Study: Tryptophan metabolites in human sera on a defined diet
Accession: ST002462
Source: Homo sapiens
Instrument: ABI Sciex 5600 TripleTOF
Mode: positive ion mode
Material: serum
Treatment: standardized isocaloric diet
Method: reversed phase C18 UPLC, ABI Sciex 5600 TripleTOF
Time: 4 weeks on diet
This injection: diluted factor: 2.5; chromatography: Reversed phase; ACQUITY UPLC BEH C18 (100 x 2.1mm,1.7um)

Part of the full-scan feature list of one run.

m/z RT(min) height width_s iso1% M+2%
141.103 5.56 3.6e2 16 - -
185.004 5.56 7.7e1 44 - -
282.307 5.56 5.7e1 21 - -
138.987 5.56 4.5e1 21 - -
107.094 5.60 6.3e2 9 - -
79.060 5.60 1.8e2 14 - -
313.178 5.60 1.6e2 37 - -
100.120 5.60 7.5e1 30 - -
225.279 5.60 5.1e1 18 - -
179.088 5.64 6.2e1 37 - -
161.115 5.64 5.6e1 23 - -
211.164 5.68 3.8e2 21 - -
303.919 5.68 1.0e2 9 - -
273.197 5.68 5.8e1 23 - -
267.148 5.71 2.1e2 18 - -
180.122 5.71 9.5e1 14 - -
225.983 5.71 8.4e1 25 - -
157.098 5.71 8.0e1 18 - -
99.956 5.71 7.7e1 55 - -
196.122 5.71 7.6e1 11 - -
162.014 5.71 6.0e1 9 - -
213.132 5.75 1.8e2 14 - -
105.963 5.75 3.9e1 12 - -
335.162 5.79 6.4e2 12 - -
195.931 5.79 6.4e2 30 8 -
141.971 5.79 5.4e2 14 - -
208.965 5.79 4.8e2 30 - -
220.134 5.79 4.7e2 46 - -
122.106 5.79 4.6e2 16 - -
371.143 5.79 4.3e2 28 - -
130.061 5.79 4.3e2 9 - -
139.123 5.79 4.1e2 9 - -
239.113 5.79 4.1e2 21 - -
295.150 5.79 4.0e2 11 - -
143.971 5.79 3.8e2 14 - -
100.964 5.79 3.7e2 14 - -
234.114 5.79 3.5e2 18 - -
353.358 5.79 3.5e2 12 - -
271.145 5.79 3.4e2 16 - -
234.006 5.79 3.0e2 9 - -
225.281 5.79 2.7e2 9 - -
127.051 5.79 2.4e2 14 - -
191.953 5.79 2.3e2 18 - -
223.118 5.79 2.3e2 21 - -
328.266 5.79 2.3e2 11 - -
207.122 5.79 2.3e2 7 - -
110.969 5.79 2.1e2 14 - -
161.026 5.79 2.1e2 14 - -
102.021 5.79 2.0e2 14 - -
107.958 5.79 2.0e2 9 - -
141.001 5.79 1.9e2 32 - -
113.115 5.79 1.9e2 11 - -
177.109 5.79 1.8e2 18 - -
182.981 5.79 1.7e2 12 - -
132.115 5.79 1.6e2 11 - -
155.015 5.79 1.6e2 14 - -
153.141 5.79 1.5e2 44 - -
128.081 5.79 1.4e2 21 - -
135.056 5.79 1.4e2 23 - -
172.993 5.79 1.3e2 32 - -
121.112 5.79 1.3e2 11 - -
109.074 5.79 1.2e2 32 - -
125.975 5.79 1.1e2 23 - -
138.991 5.79 1.1e2 18 - -
207.196 5.79 1.1e2 16 - -
171.097 5.79 1.1e2 28 - -
87.950 5.79 1.0e2 28 - -
218.126 5.79 9.3e1 18 - -
142.098 5.79 9.0e1 14 - -
103.964 5.79 9.0e1 21 - -
101.948 5.79 8.9e1 23 - -
158.096 5.79 8.7e1 28 - -
163.956 5.79 6.4e1 32 - -
75.048 5.79 5.4e1 14 - -
112.085 5.79 5.3e1 21 - -
193.938 5.79 5.2e1 18 - -
184.902 5.79 5.1e1 18 - -
97.071 5.79 5.0e1 11 - -
91.512 5.79 4.8e1 30 - -
183.119 5.87 3.9e2 7 - -
151.088 5.87 3.2e2 11 - -
259.177 5.87 1.6e2 18 - -
133.039 5.87 7.8e1 14 - -
239.262 5.87 6.4e1 34 - -
138.067 5.87 6.1e1 21 - -
149.037 5.91 5.1e2 28 - -
333.225 5.91 5.0e2 11 - -
61.011 5.91 1.1e2 30 - -
85.000 5.91 5.4e1 67 - -
79.005 5.91 5.4e1 53 - -
72.085 5.91 4.8e1 87 - -
56.014 5.91 4.5e1 34 - -
258.914 5.91 3.9e1 21 - -
275.918 5.91 3.7e1 14 - -
187.074 5.94 7.9e1 21 - -
55.937 5.98 2.0e2 44 - -
132.015 5.98 1.0e2 21 - -
129.102 5.98 7.0e1 25 - -
135.128 5.98 5.6e1 34 - -
137.999 5.98 3.4e1 16 - -
124.976 6.02 6.2e2 9 - -
111.089 6.02 3.7e2 14 - -
167.126 6.02 3.3e2 16 - -
120.092 6.02 3.2e2 14 - -
139.088 6.02 3.0e2 14 - -
190.952 6.02 2.9e2 44 - -
199.119 6.02 2.5e2 25 - -
145.967 6.02 2.1e2 14 - -
83.091 6.02 2.1e2 11 - -
125.995 6.02 2.0e2 16 - -
128.981 6.02 1.9e2 16 - -
141.083 6.02 1.7e2 21 - -
143.121 6.02 1.5e2 9 - -
143.046 6.02 1.5e2 16 - -
98.067 6.02 1.2e2 28 - -
121.073 6.02 1.2e2 14 - -
100.939 6.02 1.2e2 16 - -
181.948 6.02 1.1e2 18 - -
152.085 6.02 1.1e2 14 - -
172.009 6.02 1.1e2 23 - -
167.096 6.02 1.1e2 23 - -
116.080 6.02 9.6e1 16 - -
95.093 6.06 4.1e2 9 - -
91.061 6.06 3.9e2 14 - -
191.125 6.06 3.0e2 18 - -
166.102 6.06 2.9e2 16 - -
225.068 6.06 2.8e2 11 - -
81.075 6.06 2.8e2 9 - -
93.076 6.06 1.8e2 14 - -
97.073 6.06 1.6e2 11 - -
118.947 6.06 6.0e1 18 - -
351.348 6.06 5.1e1 21 - -
85.034 6.06 4.9e1 30 - -
179.123 6.10 2.8e2 11 - -
255.151 6.10 2.7e2 16 - -
225.134 6.17 1.4e2 25 - -
79.059 6.17 7.8e1 25 - -
218.046 6.21 3.7e2 14 - -
158.019 6.21 1.4e2 21 - -
188.031 6.21 1.2e2 9 - -
126.068 6.21 9.4e1 14 - -
270.308 6.21 8.2e1 53 - -
200.093 6.21 7.9e1 12 - -
170.135 6.21 6.5e1 14 - -
125.107 6.25 4.1e2 9 - -
186.130 6.25 3.2e2 9 - -
181.102 6.25 2.3e2 25 - -
139.087 6.25 2.3e2 9 - -
71.934 6.25 1.9e2 64 - -
169.101 6.25 1.8e2 14 - -
249.137 6.25 8.6e1 9 - -
81.944 6.25 5.3e1 23 - -
198.094 6.25 5.2e1 30 - -
83.055 6.25 5.1e1 16 - -
391.328 6.29 4.2e2 34 - -
303.211 6.29 3.8e2 16 - -
100.964 6.29 3.7e2 32 - -
355.150 6.29 3.7e2 21 - -
372.145 6.29 3.4e2 21 - -
171.117 6.29 3.4e2 32 - -
355.272 6.29 2.7e2 7 - -
279.190 6.29 2.3e2 18 - -
465.497 6.29 2.3e2 14 - -
193.102 6.29 2.2e2 28 - -
215.046 6.29 2.1e2 14 - -
162.070 6.29 1.9e2 11 - -
147.126 6.29 1.8e2 11 - -
369.394 6.29 1.8e2 53 - -
128.082 6.29 1.7e2 28 - -
383.339 6.29 1.7e2 16 - -
135.956 6.29 1.6e2 18 - -
235.195 6.29 1.5e2 14 - -
229.168 6.29 1.4e2 14 - -
158.168 6.29 1.3e2 48 - -
108.969 6.29 1.2e2 18 - -
185.944 6.29 1.2e2 11 - -
240.116 6.29 1.2e2 14 - -
182.981 6.29 1.2e2 25 - -
127.086 6.29 1.2e2 23 - -
195.120 6.29 1.1e2 21 - -
133.940 6.29 1.1e2 14 - -
139.999 6.29 9.6e1 28 - -
148.109 6.29 9.3e1 21 - -
301.177 6.29 9.3e1 23 - -
113.043 6.29 9.2e1 21 - -
191.087 6.29 7.4e1 12 - -
123.128 6.29 7.2e1 21 - -
158.096 6.29 6.7e1 21 - -
84.952 6.29 5.9e1 41 - -
100.118 6.29 4.7e1 16 - -
167.088 6.33 5.8e1 18 - -
212.186 6.36 3.2e2 18 - -
221.176 6.36 7.3e1 18 - -
253.208 6.36 7.2e1 60 - -
102.022 6.36 6.5e1 18 - -
128.118 6.36 5.9e1 14 - -
185.002 6.36 5.3e1 18 - -
217.129 6.40 5.6e2 16 - -
175.051 6.40 3.3e2 11 - -
193.141 6.40 2.8e2 16 - -
